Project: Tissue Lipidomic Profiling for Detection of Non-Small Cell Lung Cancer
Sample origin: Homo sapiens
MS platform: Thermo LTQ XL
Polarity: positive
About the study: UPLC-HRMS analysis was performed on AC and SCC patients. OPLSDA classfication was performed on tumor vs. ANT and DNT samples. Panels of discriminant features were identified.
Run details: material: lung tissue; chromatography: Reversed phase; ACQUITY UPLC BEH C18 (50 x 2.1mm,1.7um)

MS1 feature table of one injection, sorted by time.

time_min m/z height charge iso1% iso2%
0.55 233.076 5.3e6 - - -
0.55 287.936 4.8e6 - - -
0.57 156.041 3.1e7 - - -
0.57 140.067 2.6e7 - - -
0.57 137.070 1.4e7 - - -
0.57 162.049 6.2e6 - - -
0.57 191.075 5.5e6 - - -
0.57 229.978 5.2e6 - - -
0.59 425.132 5.6e7 1 31 -
0.59 409.158 2.2e7 1 26 -
0.59 147.075 5.6e6 - - -
0.61 235.178 4.6e7 1 18 -
0.61 132.101 4.4e7 - - -
0.61 166.085 1.7e7 - - -
0.61 130.049 7.3e6 - - -
0.61 414.211 7.3e6 - - -
0.61 479.354 6.9e6 - - -
0.61 385.308 6.8e6 - - -
0.61 207.012 6.7e6 - - -
0.61 233.162 6.2e6 - - -
0.61 150.057 5.8e6 - - -
0.62 137.044 5.5e7 1 7 -
0.62 123.054 4.4e7 - - -
0.62 340.279 3.9e7 1 23 -
0.62 437.189 3.1e7 1 24 -
0.62 387.176 2.7e7 1 21 -
0.62 116.070 2.5e7 - - -
0.62 428.330 1.2e7 - - -
0.62 126.021 8.5e6 - - -
0.62 404.202 7.4e6 - - -
0.62 152.055 6.5e6 - - -
0.64 453.163 1.1e8 1 23 7
0.64 118.085 3.0e7 1 11 46
0.64 147.111 1.1e7 - - -
0.64 356.252 9.6e6 - - -
0.64 192.022 6.9e6 - - -
0.64 158.152 6.4e6 - - -
0.66 415.207 4.8e7 1 28 -
0.66 362.322 3.3e7 1 20 -
0.66 384.304 2.9e7 - - -
0.66 304.297 2.1e7 1 19 -
0.66 192.136 1.1e7 - - -
0.66 246.240 8.8e6 - - -
0.66 398.237 6.8e6 - - -
0.70 274.271 4.4e8 1 18 2
0.70 318.297 1.2e8 1 19 -
0.70 230.245 2.9e7 1 18 -
0.70 432.233 1.6e7 1 19 -
0.70 148.059 9.5e6 - - -
0.70 400.278 9.5e6 - - -
0.70 206.053 6.6e6 - - -
0.70 353.205 5.5e6 - - -
0.70 368.310 4.6e6 - - -
0.73 272.256 1.2e7 - - -
0.73 188.174 8.9e6 - - -
0.73 370.291 8.5e6 - - -
0.73 337.231 6.5e6 - - -
0.77 302.302 6.5e7 1 21 -
0.77 372.307 2.9e7 1 27 -
0.77 346.328 2.4e7 1 24 -
0.77 318.237 2.2e7 - - -
0.77 130.085 6.3e6 - - -
0.77 156.075 5.8e6 - - -
0.77 390.354 5.3e6 - - -
0.77 422.321 5.1e6 - - -
0.77 440.333 5.0e6 - - -
0.80 296.255 2.8e7 1 25 -
0.80 334.211 2.2e7 1 23 -
0.80 509.283 5.5e6 - - -
0.80 449.283 4.8e6 - - -
0.82 398.323 2.2e7 - - -
0.82 416.333 1.2e7 1 36 -
0.82 448.338 7.8e6 - - -
0.82 373.232 5.6e6 - - -
0.82 444.328 5.4e6 - - -
0.82 149.022 5.0e6 - - -
0.84 544.335 3.1e7 1 40 -
0.84 336.227 1.9e7 - - -
0.84 368.422 1.0e7 - - -
0.84 468.304 9.3e6 - - -
0.84 319.241 5.3e6 - - -
0.86 424.338 3.2e7 1 33 -
0.86 494.320 1.7e7 1 26 -
0.86 280.261 1.4e7 1 31 -
0.86 190.124 5.4e6 - - -
0.88 320.253 2.4e7 1 24 -
0.88 112.086 2.2e7 - - -
0.88 502.288 1.6e7 1 53 -
0.88 298.271 1.3e7 - - -
0.88 442.349 1.2e7 - - -
0.88 542.317 9.9e6 - - -
0.88 526.287 5.4e6 - - -
0.88 468.364 4.7e6 - - -
0.90 520.335 7.0e7 1 28 -
0.90 298.344 5.3e7 1 22 -
0.90 282.276 5.1e7 1 21 -
0.90 184.072 4.4e7 - - -
0.90 374.359 2.4e7 1 29 -
0.90 284.328 1.7e7 - - -
0.90 284.292 8.1e6 - - -
0.90 399.326 4.9e6 - - -
0.93 418.385 6.2e6 - - -
0.93 558.290 5.8e6 - - -
0.97 400.338 2.9e8 1 23 4
0.97 300.287 8.3e7 1 20 -
0.97 330.333 6.8e7 1 19 -
0.97 356.349 3.2e7 1 22 -
0.97 546.350 9.6e6 - - -
0.97 478.288 7.5e6 - - -
0.97 339.286 7.2e6 - - -
0.97 524.293 6.6e6 - - -
0.97 555.288 5.2e6 - - -
0.97 531.268 4.8e6 - - -
0.97 482.319 4.7e6 - - -
0.97 512.410 4.6e6 - - -
0.97 342.370 4.6e6 - - -
1.00 426.353 1.0e8 1 30 5
1.00 485.283 1.3e7 - - -
1.00 511.298 8.2e6 - - -
1.00 523.240 7.3e6 - - -
1.00 467.272 6.7e6 - - -
1.00 342.333 5.0e6 - - -
1.04 534.290 4.6e7 1 23 -
1.06 518.316 5.9e7 1 29 -
1.06 444.364 1.7e7 1 27 -
1.06 560.305 7.4e6 - - -
1.06 286.308 6.1e6 - - -
1.08 496.335 7.7e8 1 28 5
1.08 452.369 2.0e7 1 36 -
1.08 991.658 9.9e6 - - -
1.08 313.271 7.5e6 - - -
1.10 522.350 1.7e8 1 30 5
1.10 454.288 8.4e7 1 25 -
1.12 470.379 5.9e6 - - -
1.12 254.246 4.7e6 - - -
1.13 480.304 6.4e7 1 31 -
1.13 548.366 1.5e7 1 27 -
1.13 352.318 8.5e6 - - -
1.17 414.354 1.4e7 - - -
1.17 112.086 9.0e6 - - -
1.21 480.340 1.9e7 1 34 -
1.21 336.125 7.6e6 - - -
1.21 534.448 5.7e6 - - -
1.24 326.375 1.1e8 1 20 -
1.24 280.261 8.2e7 1 22 -
1.24 358.365 3.5e7 1 30 -
1.24 526.310 3.4e7 1 30 -
1.24 583.319 3.1e7 1 24 -
1.24 601.330 2.6e7 1 35 -
1.24 312.360 1.1e7 - - -
1.24 341.302 1.0e7 - - -
1.24 402.391 6.7e6 - - -
1.27 438.294 7.9e7 1 25 -
1.27 482.357 3.1e7 1 32 -
1.27 510.351 1.5e7 1 33 -
1.27 263.235 9.1e6 - - -
1.27 533.427 6.0e6 - - -
1.29 468.305 7.8e6 - - -
1.29 559.515 4.8e6 - - -
1.33 428.370 1.8e8 1 32 4
1.33 464.310 2.5e7 1 24 -
1.33 508.372 1.8e7 1 40 -
1.35 354.334 6.6e6 - - -
1.35 440.310 5.5e6 - - -
1.37 408.290 8.6e6 - - -
1.41 454.385 4.1e7 1 36 -
1.44 256.261 5.0e7 - - -
1.44 480.400 1.7e7 - - -
1.44 452.309 8.3e6 - - -
1.47 1047.723 2.9e7 1 75 25
1.47 546.348 9.3e6 1 34 -
1.51 524.366 5.6e8 1 31 6
1.51 328.317 9.0e6 - - -
1.51 472.395 6.2e6 - - -
1.53 1005.677 1.3e7 1 58 -
1.53 284.283 9.7e6 - - -
1.53 550.381 8.5e6 - - -
1.57 112.086 6.9e6 - - -
1.59 282.276 4.9e8 1 20 -
1.59 482.319 2.8e8 1 24 4
1.59 563.545 6.1e7 1 36 8
1.59 344.258 5.2e6 - - -
1.61 963.630 1.7e7 1 73 -
1.61 265.250 1.0e7 - - -
1.68 508.372 1.5e7 1 25 -
1.68 508.335 5.2e6 - - -
1.74 538.383 6.6e6 - - -
1.76 510.389 2.4e7 - - -
1.78 466.327 9.5e7 1 26 5
1.82 511.392 6.9e6 - - -
1.84 468.343 5.6e6 - - -
1.84 102.091 5.3e6 - - -
1.88 456.403 2.5e7 1 27 -
1.88 482.418 1.1e7 1 42 -
1.98 628.191 1.1e7 1 55 38
2.00 558.434 6.0e7 1 41 -
2.00 328.319 6.1e6 - - -
2.04 175.118 4.8e6 - - -
2.06 560.435 5.3e6 - - -
2.08 284.293 1.0e8 1 17 -
2.08 747.528 5.6e6 - - -
2.08 325.320 5.4e6 - - -
2.12 508.433 6.5e6 - - -
2.12 567.578 4.6e6 - - -
2.14 310.309 1.4e8 1 24 3
2.14 619.611 1.8e7 1 36 -
2.14 552.399 1.7e7 1 26 -
2.14 593.595 1.2e7 1 60 -
2.15 716.396 5.5e6 1 50 -
2.30 336.325 1.0e7 1 35 -
2.32 456.439 9.5e6 - - -
2.57 368.424 4.9e6 - - -
2.57 538.422 4.8e6 - - -
2.59 431.178 1.2e7 1 29 -
2.61 473.317 5.5e6 - - -
2.65 494.359 7.0e6 - - -
2.73 510.451 6.7e6 1 43 -
2.73 610.430 6.2e6 - - -
2.73 484.435 5.7e6 - - -
2.75 590.453 9.8e6 1 40 -
2.91 536.466 6.1e6 - - -
2.93 702.211 1.2e7 1 56 29
2.97 934.637 2.6e7 1 53 20
3.05 580.431 9.9e6 1 32 -
3.07 312.325 1.4e7 1 26 -
3.09 338.340 3.2e8 1 25 3
3.09 675.673 5.1e7 1 45 10
3.09 321.314 7.6e6 - - -
3.09 649.657 6.0e6 - - -
3.10 360.322 5.7e6 - - -
3.13 606.446 6.6e6 - - -
3.32 485.474 5.7e6 - - -
3.34 884.539 5.1e6 - - -
3.36 642.434 1.2e7 1 32 -
3.40 484.471 1.3e7 - - -
3.44 647.510 1.2e7 1 42 -
3.46 488.393 2.1e7 1 23 -
3.46 406.328 1.3e7 - - -
3.46 590.453 5.3e6 - - -
3.56 592.468 2.3e7 1 42 -
3.58 673.525 1.7e7 1 39 -
3.60 566.453 1.5e7 1 39 -
3.66 385.272 6.4e6 - - -
3.70 836.540 9.1e6 1 58 -
3.70 618.484 7.6e6 1 52 -
3.74 512.466 2.1e7 1 28 -
3.74 538.481 9.7e6 1 37 -
3.76 670.465 1.9e7 1 58 -
3.76 653.438 5.5e6 - - -
3.76 798.559 5.0e6 - - -
3.77 676.488 5.1e6 - - -
3.77 776.575 4.6e6 - - -
3.81 384.346 1.3e7 - - -
3.81 774.561 7.0e6 - - -
3.81 777.229 6.8e6 - - -
3.83 121.122 1.5e7 - - -
3.83 812.539 9.6e6 - - -
3.83 776.229 7.4e6 - - -
3.83 778.228 6.2e6 - - -
3.85 361.272 8.8e6 - - -
3.85 735.561 4.6e6 - - -
3.87 752.519 1.5e7 1 31 -
3.87 429.371 1.3e7 1 37 -
3.89 661.524 2.4e7 1 46 -
3.89 703.506 8.3e6 - - -
3.89 726.503 7.5e6 - - -
3.89 800.575 4.8e6 - - -
3.91 337.272 4.6e7 1 24 -
3.91 431.350 8.1e6 1 32 -
3.91 782.565 5.2e6 - - -
3.93 788.539 2.0e7 1 43 12
3.95 828.549 1.0e7 1 69 -
3.97 647.502 5.0e6 - - -
3.99 771.512 9.2e6 - - -
3.99 634.477 5.8e6 - - -
4.03 366.371 5.4e6 - - -
4.05 719.566 4.5e7 1 46 11
4.05 878.564 5.2e6 - - -
4.07 608.462 2.3e7 1 37 -
4.07 556.527 8.1e6 - - -
4.09 687.539 8.3e6 1 58 -
4.09 580.467 5.6e6 - - -
4.13 691.534 1.3e7 1 53 -
4.14 805.551 3.1e7 - - -
4.14 102.091 4.9e6 - - -
4.18 363.287 7.6e6 - - -
4.18 103.111 5.2e6 - - -
4.20 804.547 5.5e7 - - -
4.24 702.502 1.5e7 - - -
4.26 778.532 3.6e7 1 45 -
4.26 717.548 2.1e7 1 48 -
4.26 429.370 1.0e7 - - -
4.26 670.462 7.7e6 1 68 -
4.26 900.552 4.6e6 - - -
4.30 838.552 1.2e7 1 49 -
4.30 623.498 9.7e6 1 50 -
4.30 821.526 6.3e6 - - -
4.30 814.549 5.4e6 - - -
4.32 512.499 6.9e7 1 34 7
4.32 854.561 5.4e7 1 51 21
4.32 516.421 1.4e7 1 38 -
4.32 812.535 1.2e7 1 65 -
4.32 870.592 8.2e6 1 63 -
4.32 795.509 7.3e6 - - -
4.32 385.270 7.2e6 - - -
4.34 876.551 6.7e6 - - -
4.38 722.526 6.9e6 - - -
4.38 697.518 5.2e6 - - -
4.40 675.536 7.0e8 1 41 10
4.44 678.499 2.3e8 1 41 10
4.44 573.482 6.5e6 - - -
4.52 798.556 7.1e6 1 49 -
4.52 1170.706 5.7e6 - - -
4.56 701.551 4.8e8 1 43 11
4.56 728.514 1.1e8 1 42 -
4.56 788.534 1.5e7 1 57 -
4.58 754.529 1.2e8 1 49 -
4.58 599.497 1.6e7 1 43 -
4.58 1169.702 7.1e6 - - -
4.59 594.479 2.9e7 1 31 -
4.59 707.524 6.7e6 - - -
4.59 771.508 5.1e6 - - -
4.59 361.269 5.0e6 - - -
4.61 830.560 1.1e8 1 58 -
4.61 883.523 5.1e6 - - -
4.61 620.494 4.7e6 - - -
4.63 704.514 2.0e8 - - -
4.63 900.549 1.6e7 1 47 -
4.63 748.540 4.8e6 - - -
4.65 623.496 1.4e7 - - -
4.65 840.578 4.7e6 - - -
4.69 705.518 8.6e7 1 28 -
4.69 856.573 1.3e7 - - -
4.69 338.273 8.6e6 - - -
4.69 764.533 6.8e6 - - -
4.71 808.502 9.4e6 1 51 -
4.75 774.556 1.8e7 1 38 -
4.75 1153.707 1.5e7 1 71 -
4.75 742.529 7.9e6 1 59 -
4.75 857.576 7.8e6 - - -
4.75 734.561 6.3e6 1 51 -
4.75 700.564 5.0e6 - - -
4.77 337.270 2.6e7 - - -
4.77 790.547 1.4e7 - - -
4.77 624.499 6.5e6 - - -
4.79 792.542 8.3e6 - - -
4.89 540.491 6.5e6 - - -
4.89 793.546 5.2e6 - - -
4.91 812.529 8.2e6 - - -
4.92 806.556 1.2e9 1 51 15
4.92 677.548 4.3e7 1 51 14
4.94 730.526 6.0e8 1 43 11
4.94 339.284 2.7e7 - - -
4.94 791.549 1.2e7 - - -
4.94 716.511 1.2e7 1 66 -
4.94 789.512 9.5e6 - - -
4.94 788.507 8.9e6 - - -
4.94 795.501 7.1e6 1 73 -
4.94 747.503 5.9e6 - - -
4.94 159.039 5.4e6 - - -
4.96 756.541 7.8e8 1 47 13
4.96 780.540 4.9e8 1 52 -
4.96 184.070 7.1e7 1 10 -
4.96 369.345 1.3e7 - - -
4.96 773.518 1.3e7 1 60 -
4.96 313.269 7.7e6 - - -
4.96 727.564 6.7e6 1 59 -
4.96 736.571 5.3e6 - - -
4.98 599.493 2.5e7 1 52 -
4.98 876.545 1.3e7 1 65 -
4.98 124.998 1.0e7 - - -
4.98 859.520 6.7e6 1 54 -
4.98 363.283 5.6e6 - - -
5.00 738.494 1.0e7 1 46 -
5.00 340.288 6.0e6 - - -
5.02 689.547 9.9e8 1 42 11
5.02 692.511 1.2e8 1 44 13
5.02 523.464 9.3e6 - - -
5.04 721.573 1.4e7 1 33 -
5.04 902.562 1.2e7 1 55 -
5.06 626.512 1.1e7 - - -
5.12 782.559 9.4e8 1 50 13
5.13 885.537 7.2e6 - - -
5.17 784.502 6.9e6 - - -
5.17 549.481 6.4e6 - - -
5.17 786.570 4.6e6 - - -
5.19 788.534 8.6e6 1 58 -
5.19 810.518 4.8e6 - - -
5.21 768.544 6.2e7 1 49 -
5.21 625.510 1.6e7 - - -
5.21 715.566 1.0e7 1 43 -
5.23 814.549 6.1e6 1 70 -
5.27 718.529 4.9e7 1 42 12
5.27 740.549 6.2e6 - - -
5.29 764.513 1.1e7 1 63 -
5.29 852.549 6.3e6 - - -
5.31 794.559 1.8e7 1 57 -
5.33 822.590 9.5e6 - - -
5.33 766.565 8.3e6 - - -
5.33 861.539 4.7e6 - - -
